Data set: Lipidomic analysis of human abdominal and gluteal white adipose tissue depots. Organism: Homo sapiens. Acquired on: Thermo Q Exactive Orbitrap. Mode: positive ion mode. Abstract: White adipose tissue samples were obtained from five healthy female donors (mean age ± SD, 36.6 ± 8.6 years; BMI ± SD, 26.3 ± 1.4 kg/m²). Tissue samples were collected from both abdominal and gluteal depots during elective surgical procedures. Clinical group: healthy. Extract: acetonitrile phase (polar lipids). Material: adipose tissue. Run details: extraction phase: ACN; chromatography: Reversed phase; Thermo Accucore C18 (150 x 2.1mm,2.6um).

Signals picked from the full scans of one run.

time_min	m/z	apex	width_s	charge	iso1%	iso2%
5.84	451.3621	9.1e4	56	-	-	-
5.88	412.3067	4.3e5	19	2	60	-
5.88	461.3645	4.1e5	56	2	43	-
5.88	904.6952	3.5e5	48	1	50	-
5.88	342.3374	2.0e5	16	-	-	-
5.88	336.3266	1.5e5	16	-	-	-
5.88	448.3364	1.3e5	16	-	-	-
5.88	519.3605	9.6e4	42	-	-	-
5.92	829.6183	2.3e5	21	1	50	-
5.92	392.3742	1.5e5	43	-	-	-
5.92	561.3653	1.3e5	198	-	-	-
5.92	479.3739	9.6e4	11	-	-	-
5.92	441.8886	7.1e4	112	-	-	-
5.97	860.6687	4.3e5	45	1	44	-
5.97	397.3198	3.2e5	11	2	59	-
5.97	298.3111	2.4e5	13	-	-	-
5.97	435.3463	2.1e5	8	-	-	-
5.97	480.1759	6.6e4	19	-	-	-
5.97	334.8763	6.3e4	24	-	-	-
5.97	275.2782	5.1e4	26	-	-	-
6.01	837.6582	2.8e5	19	1	56	-
6.01	824.6630	1.9e5	24	1	50	-
6.01	463.3793	1.6e5	16	-	-	-
6.01	470.3496	1.4e5	21	2	80	-
6.01	427.2658	1.2e5	289	-	-	-
6.01	427.2830	6.1e4	24	-	-	-
6.06	481.2855	4.4e5	42	1	29	-
6.06	816.6423	4.2e5	48	1	46	13
6.06	270.2150	5.9e4	155	-	-	-
6.10	478.1794	2.5e5	56	1	38	-
6.10	497.2594	1.3e5	34	-	-	-
6.10	389.5891	1.2e5	329	-	-	-
6.10	316.2127	5.9e4	123	-	-	-
6.15	772.6163	4.0e5	48	1	44	-
6.15	553.8965	2.2e5	24	2	62	-
6.15	427.6001	8.9e4	216	-	-	-
6.15	538.1462	8.6e4	32	-	-	-
6.15	560.8738	7.5e4	171	-	-	-
6.15	417.3476	6.3e4	40	-	-	-
6.15	289.2744	5.9e4	155	-	-	-
6.15	311.2572	5.6e4	34	-	-	-
6.19	640.3947	2.8e5	326	-	-	-
6.19	732.3957	9.9e4	37	-	-	-
6.19	557.4462	5.0e4	16	-	-	-
6.23	728.5897	4.2e5	42	1	44	-
6.23	490.3462	8.8e4	34	-	-	-
6.23	354.3370	6.7e4	13	-	-	-
6.23	317.1157	6.2e4	50	-	-	-
6.23	337.2360	5.9e4	24	-	-	-
6.23	341.2694	4.5e4	16	-	-	-
6.28	499.3056	8.1e4	77	-	-	-
6.28	454.4630	7.9e4	26	-	-	-
6.28	277.2169	7.9e4	281	-	-	-
6.28	414.8683	6.4e4	187	-	-	-
6.28	363.3114	4.8e4	32	-	-	-
6.32	707.5951	3.3e5	11	-	-	-
6.32	340.3582	1.2e5	222	-	-	-
6.32	400.1824	1.1e5	232	-	-	-
6.32	747.3640	8.9e4	34	-	-	-
6.32	727.4378	5.7e4	21	-	-	-
6.36	457.2727	4.4e5	53	1	31	-
6.36	684.5635	3.9e5	42	1	40	-
6.36	686.5222	3.7e5	11	-	-	-
6.41	731.3895	2.8e5	40	-	-	-
6.41	536.3921	8.8e4	13	-	-	-
6.41	546.4378	5.6e4	34	-	-	-
6.41	271.1908	4.4e4	21	-	-	-
6.45	565.4057	4.6e5	11	-	-	-
6.45	801.5539	4.1e5	11	-	-	-
6.45	640.5371	3.8e5	42	1	39	-
6.45	822.4835	3.7e5	8	-	-	-
6.45	726.4343	1.2e5	48	-	-	-
6.45	384.3477	6.8e4	21	-	-	-
6.45	661.4666	6.2e4	13	-	-	-
6.45	640.8359	5.7e4	184	-	-	-
6.45	557.3467	5.5e4	16	-	-	-
6.50	716.4024	5.1e5	13	1	63	-
6.50	744.4451	4.1e5	32	1	42	-
6.50	711.4471	3.5e5	13	-	-	-
6.50	409.3113	3.4e5	8	-	-	-
6.50	749.4003	2.3e5	21	1	39	-
6.50	694.4196	1.9e5	16	-	-	-
6.50	510.4895	1.6e5	11	-	-	-
6.50	732.3764	1.3e5	11	-	-	-
6.50	772.4770	1.3e5	16	-	-	-
6.50	739.4785	1.1e5	11	-	-	-
6.50	733.3797	1.0e5	18	-	-	-
6.50	860.5979	7.9e4	216	-	-	-
6.50	743.5023	7.9e4	18	-	-	-
6.50	656.5105	6.6e4	13	-	-	-
6.50	642.4721	4.9e4	45	-	-	-
6.50	497.4252	4.7e4	29	-	-	-
6.54	695.4278	4.3e5	11	-	-	-
6.54	319.2273	2.3e5	11	-	-	-
6.54	324.3268	1.2e5	64	-	-	-
6.54	460.3646	1.1e5	173	-	-	-
6.54	386.4002	1.1e5	50	-	-	-
6.54	293.1748	7.1e4	64	-	-	-
6.54	260.1580	6.7e4	19	-	-	-
6.54	299.2224	6.6e4	222	-	-	-
6.59	520.3562	4.8e5	8	-	-	-
6.59	414.3590	4.7e5	8	-	-	-
6.59	596.5111	3.4e5	40	1	47	-
6.59	774.5670	1.5e5	35	-	-	-
6.59	378.9015	6.4e4	219	-	-	-
6.59	301.2937	5.4e4	139	-	-	-
6.59	292.8643	4.9e4	13	-	-	-
6.59	356.3895	4.9e4	29	-	-	-
6.63	773.5494	1.6e5	99	-	-	-
6.63	798.5664	8.7e4	59	-	-	-
6.63	395.2891	5.5e4	59	-	-	-
6.63	430.8549	4.8e4	27	-	-	-
6.68	560.9226	1.6e5	54	2	62	-
6.68	818.5930	7.6e4	13	-	-	-
6.68	478.8452	7.3e4	240	-	-	-
6.68	427.8478	5.6e4	29	-	-	-
6.68	420.2988	5.2e4	21	-	-	-
6.68	368.2206	4.7e4	54	-	-	-
6.72	552.4849	3.5e5	40	1	32	-
6.72	495.8909	2.1e5	27	2	63	-
6.72	485.3614	9.3e4	11	-	-	-
6.72	550.4205	5.3e4	24	-	-	-
6.72	365.2785	4.7e4	11	-	-	-
6.76	513.3913	5.2e5	11	-	-	-
6.76	541.4228	2.7e5	11	-	-	-
6.76	447.9052	2.5e5	305	-	-	-
6.76	447.3841	1.4e5	11	-	-	-
6.76	490.8708	7.6e4	200	-	-	-
6.76	373.9008	6.0e4	78	-	-	-
6.81	478.3905	3.8e5	62	1	35	-
6.81	935.5207	3.7e5	11	-	-	-
6.81	409.3113	3.0e5	13	-	-	-
6.81	510.3289	1.8e5	38	-	-	-
6.81	471.2885	1.4e5	37	1	36	-
6.81	453.8623	9.8e4	342	-	-	-
6.81	556.4224	5.7e4	27	-	-	-
6.81	287.1494	5.4e4	129	-	-	-
6.81	334.8764	5.3e4	102	-	-	-
6.81	252.2176	4.9e4	38	-	-	-
6.81	511.3251	4.7e4	16	-	-	-
6.85	518.4060	2.9e5	54	-	-	-
6.85	290.8672	1.3e5	350	-	-	-
6.85	351.2440	8.3e4	190	-	-	-
6.85	399.3480	6.1e4	53	-	-	-
6.85	311.2578	5.8e4	27	-	-	-
6.90	654.4956	3.5e5	11	1	46	-
6.90	508.4586	3.4e5	40	1	30	-
6.90	328.2571	9.5e4	46	-	-	-
6.94	573.8512	9.9e4	265	-	-	-
6.94	495.8350	5.2e4	38	-	-	-
6.94	272.1864	4.4e4	19	-	-	-
6.99	517.9040	4.3e5	51	1	22	-
6.99	612.4850	2.0e5	11	-	-	-
6.99	426.8426	1.1e5	280	-	-	-
6.99	260.1579	6.6e4	56	-	-	-
6.99	376.2705	5.9e4	208	-	-	-
6.99	284.9108	5.3e4	83	-	-	-
6.99	465.3198	4.7e4	11	-	-	-
6.99	601.5247	4.4e4	16	-	-	-
7.03	327.2537	5.0e5	48	-	-	-
7.03	515.8932	1.6e5	261	-	-	-
7.03	485.3616	1.4e5	11	-	-	-
7.03	270.9783	1.1e5	297	-	-	-
7.03	463.3796	8.2e4	11	-	-	-
7.03	758.5712	6.9e4	35	-	-	-
7.03	302.2334	4.4e4	32	-	-	-
7.08	420.8860	3.2e5	256	-	-	-
7.08	464.4323	2.9e5	43	1	32	-
7.08	326.3425	2.4e5	53	1	26	-
7.08	502.4115	1.8e5	43	1	31	-
7.08	647.5137	1.5e5	14	-	-	-
7.08	504.8609	1.4e5	256	-	-	-
7.08	505.8650	1.3e5	262	-	-	-
7.08	659.2887	9.5e4	43	-	-	-
7.08	494.8306	9.1e4	305	-	-	-
7.08	365.2784	7.6e4	19	-	-	-
7.08	964.7839	7.4e4	16	-	-	-
7.08	294.2412	7.1e4	51	-	-	-
7.08	464.8959	6.8e4	200	-	-	-
7.08	752.4193	6.3e4	11	-	-	-
7.08	774.4929	5.9e4	19	-	-	-
7.08	257.1001	5.8e4	75	-	-	-
7.08	647.3853	4.7e4	40	-	-	-
7.08	341.2693	4.1e4	19	-	-	-
7.12	436.8718	2.0e5	302	-	-	-
7.12	437.8762	1.6e5	286	-	-	-
7.12	612.1653	1.3e5	24	1	52	-
7.12	385.8738	1.2e5	342	-	-	-
7.12	530.4428	1.2e5	54	-	-	-
7.12	971.7537	1.2e5	27	1	57	-
7.12	369.8887	1.1e5	326	-	-	-
7.12	422.8827	1.0e5	259	-	-	-
7.12	572.8481	9.8e4	291	-	-	-
7.12	683.3684	6.6e4	56	-	-	-
7.12	546.8328	6.5e4	200	-	-	-
7.12	412.8541	6.3e4	184	-	-	-
7.12	439.8729	5.4e4	121	-	-	-
7.12	396.9079	5.3e4	75	-	-	-
7.12	532.8834	5.0e4	80	-	-	-
7.12	431.9187	5.0e4	22	-	-	-
7.12	442.1260	4.9e4	32	-	-	-
7.12	630.8067	4.9e4	35	-	-	-
7.17	673.5296	4.2e5	13	1	42	-
7.17	488.8738	2.1e5	289	-	-	-
7.17	371.1021	1.5e5	38	-	-	-
7.17	400.4160	7.7e4	38	-	-	-
7.17	641.8392	7.6e4	211	-	-	-
7.17	355.0707	7.4e4	19	-	-	-
7.17	375.8450	6.9e4	195	-	-	-
7.17	445.1216	5.6e4	21	-	-	-
7.17	626.5377	5.4e4	88	-	-	-
7.17	527.3682	4.8e4	48	-	-	-
7.21	647.4241	2.3e5	11	-	-	-
7.21	358.8548	1.2e5	358	-	-	-
7.21	469.3931	1.0e5	67	-	-	-
7.21	969.7395	7.4e4	13	-	-	-
7.21	511.8208	4.8e4	70	-	-	-
7.21	342.8695	4.8e4	72	-	-	-
7.26	713.4518	4.0e5	11	-	-	-
7.26	403.3790	9.0e4	40	-	-	-
7.26	351.5786	6.2e4	155	-	-	-
7.30	420.4059	2.5e5	43	1	29	-
7.30	427.3583	9.0e4	13	-	-	-
7.35	409.2725	5.4e4	120	-	-	-
7.39	776.5807	6.9e4	11	-	-	-
7.39	427.8475	5.5e4	72	-	-	-
7.39	589.8388	4.4e4	46	-	-	-
7.39	424.2035	4.1e4	13	-	-	-
7.39	477.0979	3.9e4	46	-	-	-
7.44	859.6086	6.0e4	13	-	-	-
7.44	341.2698	4.3e4	43	-	-	-
7.48	583.3788	3.5e5	372	-	-	-
7.48	582.3730	2.9e5	8	-	-	-
7.48	426.3227	2.4e5	22	2	55	-
7.48	851.6378	2.1e5	19	1	59	-
7.48	376.3795	8.7e4	43	-	-	-
7.48	419.3527	6.0e4	13	-	-	-
7.48	272.2227	4.9e4	22	-	-	-
7.48	460.2931	3.8e4	19	-	-	-
7.52	473.3615	1.0e5	13	-	-	-
7.52	359.3530	8.9e4	43	-	-	-
7.52	601.4414	4.3e4	32	-	-	-
7.52	454.8663	4.2e4	27	-	-	-
7.52	252.2176	3.8e4	29	-	-	-
7.57	645.9801	1.1e5	177	-	-	-
7.57	651.8680	8.8e4	200	-	-	-
7.57	496.5103	6.2e4	51	-	-	-
7.57	373.2959	4.5e4	48	-	-	-
7.57	391.1083	3.8e4	27	-	-	-
7.62	915.7064	1.3e5	11	-	-	-
7.62	561.3204	7.3e4	16	-	-	-
7.62	285.2987	5.9e4	43	-	-	-
7.62	292.8642	5.8e4	62	-	-	-
7.62	349.0609	5.8e4	107	-	-	-
7.62	283.2273	4.8e4	89	-	-	-
7.66	300.8961	2.9e5	372	1	18	-
7.66	431.3531	2.1e5	11	-	-	-
7.66	425.3640	1.9e5	51	-	-	-
7.66	449.3593	1.8e5	16	-	-	-
7.66	427.3794	1.5e5	27	-	-	-
7.66	556.3655	1.1e5	21	-	-	-
7.66	470.4216	1.1e5	56	-	-	-
7.66	472.4379	9.7e4	27	-	-	-
7.66	444.4061	8.3e4	30	-	-	-
7.66	587.3362	5.9e4	11	-	-	-
7.66	358.1514	5.0e4	97	-	-	-
7.66	630.8065	5.0e4	43	-	-	-
7.66	760.8238	4.9e4	54	-	-	-
7.66	480.8417	4.2e4	37	-	-	-
7.70	512.5052	2.1e5	11	1	37	-
7.70	661.5294	1.7e5	13	-	-	-
7.70	430.6544	1.1e5	155	-	-	-
7.70	645.4776	1.1e5	182	-	-	-
7.70	778.5396	1.0e5	35	-	-	-
7.70	439.8171	6.0e4	113	-	-	-
7.70	411.1200	5.5e4	160	-	-	-
7.70	270.3162	4.3e4	16	-	-	-
7.75	506.4221	2.5e5	38	1	32	-
7.75	538.5210	2.1e5	11	-	-	-
7.75	567.9124	1.2e5	21	2	76	-
7.75	307.1908	8.5e4	131	-	-	-
7.75	614.8202	4.8e4	40	-	-	-
7.75	374.8402	4.4e4	48	-	-	-
7.79	461.3639	3.8e5	40	-	-	-
7.79	800.5817	8.3e4	59	-	-	-
7.79	562.8188	6.6e4	240	-	-	-
7.79	426.3673	5.3e4	29	-	-	-
7.79	463.3202	4.5e4	27	-	-	-
7.79	824.7708	4.2e4	27	-	-	-
7.79	495.8350	4.0e4	30	-	-	-
7.84	414.4317	2.3e5	37	1	27	-
7.84	499.3209	1.3e5	30	-	-	-
7.84	579.4278	5.6e4	94	-	-	-
7.84	325.2013	4.5e4	24	-	-	-
7.88	317.1156	6.4e4	136	-	-	-
7.88	598.4455	4.6e4	38	-	-	-
7.88	424.2034	4.5e4	16	-	-	-
7.93	687.5451	9.4e4	21	-	-	-
7.93	449.3614	6.3e4	19	-	-	-
7.93	505.8927	4.7e4	35	-	-	-
7.93	642.4717	3.7e4	30	-	-	-
7.97	770.8526	5.4e4	62	-	-	-
7.97	802.5964	4.9e4	32	-	-	-
7.97	561.1110	4.6e4	48	-	-	-
7.97	267.1597	3.5e4	19	-	-	-
8.02	790.5607	1.4e5	19	1	57	-
8.02	352.3581	8.2e4	38	-	-	-
8.02	337.2743	4.8e4	16	-	-	-
8.02	257.1000	4.6e4	27	-	-	-
8.06	808.5142	3.0e5	11	1	52	-
8.11	870.6025	2.1e5	11	1	58	-
8.11	854.5712	2.0e5	13	-	-	-
8.11	545.3829	1.2e5	19	-	-	-
8.11	372.1368	1.0e5	369	-	-	-
8.11	666.4539	5.3e4	19	-	-	-
8.11	255.1961	4.6e4	32	-	-	-
8.11	475.3109	4.3e4	27	-	-	-
8.11	342.2643	3.9e4	21	-	-	-
8.15	907.5328	5.2e5	11	1	54	-
8.15	881.5169	4.1e5	11	1	52	-
8.15	625.5207	4.1e5	11	-	-	-
8.15	599.5051	3.9e5	11	-	-	-
8.15	885.5509	3.6e5	13	1	55	-
8.15	859.5352	3.0e5	11	-	-	-
8.15	530.4428	2.4e5	19	1	34	-
8.15	804.5553	2.2e5	35	1	50	23
8.15	903.5037	2.0e5	11	-	-	-
8.15	568.4584	6.2e4	16	-	-	-
8.15	615.4889	5.7e4	107	-	-	-
8.15	513.4201	5.3e4	91	-	-	-
8.15	281.2118	5.0e4	80	-	-	-
8.15	441.8884	4.6e4	32	-	-	-
8.15	651.3369	4.6e4	54	-	-	-
8.20	929.5145	2.7e5	11	-	-	-
8.20	686.1832	1.0e5	13	-	-	-
8.20	558.4742	5.9e4	11	-	-	-
8.20	557.4138	5.2e4	21	-	-	-
8.20	285.2987	4.7e4	19	-	-	-
8.24	762.5453	1.6e5	19	-	-	-
8.24	834.5297	7.8e4	19	-	-	-
8.28	734.4983	2.4e5	11	-	-	-
8.33	467.3179	3.4e5	13	-	-	-
8.33	462.3625	2.8e5	16	-	-	-
8.33	546.4895	2.0e5	45	-	-	-
8.33	490.3930	1.2e5	13	-	-	-
8.33	445.3361	1.0e5	16	-	-	-
8.33	879.5787	1.0e5	16	-	-	-
8.33	601.5240	9.9e4	86	-	-	-
8.33	497.3619	9.2e4	37	-	-	-
8.33	355.0707	6.6e4	16	-	-	-
8.33	654.2488	6.5e4	11	-	-	-
8.33	395.2891	6.1e4	91	-	-	-
8.33	374.5791	5.4e4	27	-	-	-
8.37	678.5083	3.5e5	16	1	37	-
8.37	784.5144	2.3e5	11	1	55	-
8.37	811.5317	7.5e4	16	-	-	-
8.37	511.8207	4.2e4	16	-	-	-
8.42	697.5270	5.2e5	13	1	44	-
8.42	776.5805	5.7e4	13	-	-	-
8.46	547.4927	8.0e4	40	-	-	-
8.46	475.3797	7.0e4	40	-	-	-
8.46	479.2628	5.5e4	112	-	-	-
8.46	269.1753	5.5e4	27	-	-	-
8.46	417.8039	5.1e4	27	-	-	-
8.51	576.4670	3.8e5	19	1	37	-
8.51	569.3650	2.4e5	19	1	37	-
8.51	726.5079	1.8e5	11	-	-	-
8.51	791.5304	1.7e5	11	-	-	-
8.51	701.6243	1.1e5	13	-	-	-
8.51	808.5166	8.4e4	35	-	-	-
8.51	505.8925	5.8e4	27	-	-	-
8.51	476.3088	5.5e4	142	-	-	-
8.51	356.3895	5.3e4	158	-	-	-
8.51	293.1740	4.9e4	70	-	-	-
8.51	520.3338	4.3e4	29	-	-	-
8.51	326.2330	4.3e4	19	-	-	-
8.55	569.3861	3.5e5	16	1	33	-
8.55	782.4965	2.6e5	11	-	-	-
8.55	564.4305	2.3e5	16	1	41	-
8.55	978.8350	2.2e5	11	-	-	-
8.55	971.7325	2.0e5	11	-	-	-
8.55	592.4620	8.0e4	11	-	-	-
8.55	374.0639	6.7e4	208	-	-	-
8.55	709.8267	5.6e4	160	-	-	-
8.60	644.4946	6.1e4	200	-	-	-
8.60	803.5428	5.3e4	13	-	-	-
8.60	480.8416	4.2e4	21	-	-	-
8.64	847.6048	1.9e5	11	-	-	-
8.68	752.5215	2.2e5	27	1	46	-
8.68	301.9009	4.7e4	56	-	-	-
8.73	792.5791	1.9e5	21	1	55	-
8.73	788.5631	1.5e5	21	1	60	-
8.73	828.5528	1.2e5	19	1	58	-
8.73	439.9982	6.9e4	43	-	-	-
8.73	527.3674	6.6e4	61	-	-	-
8.73	756.6271	5.5e4	11	-	-	-
8.73	302.2332	4.4e4	35	-	-	-
8.77	1194.8215	5.1e5	11	1	77	-
8.77	778.5374	4.3e5	21	1	47	-
8.77	494.5672	2.0e5	19	1	37	-
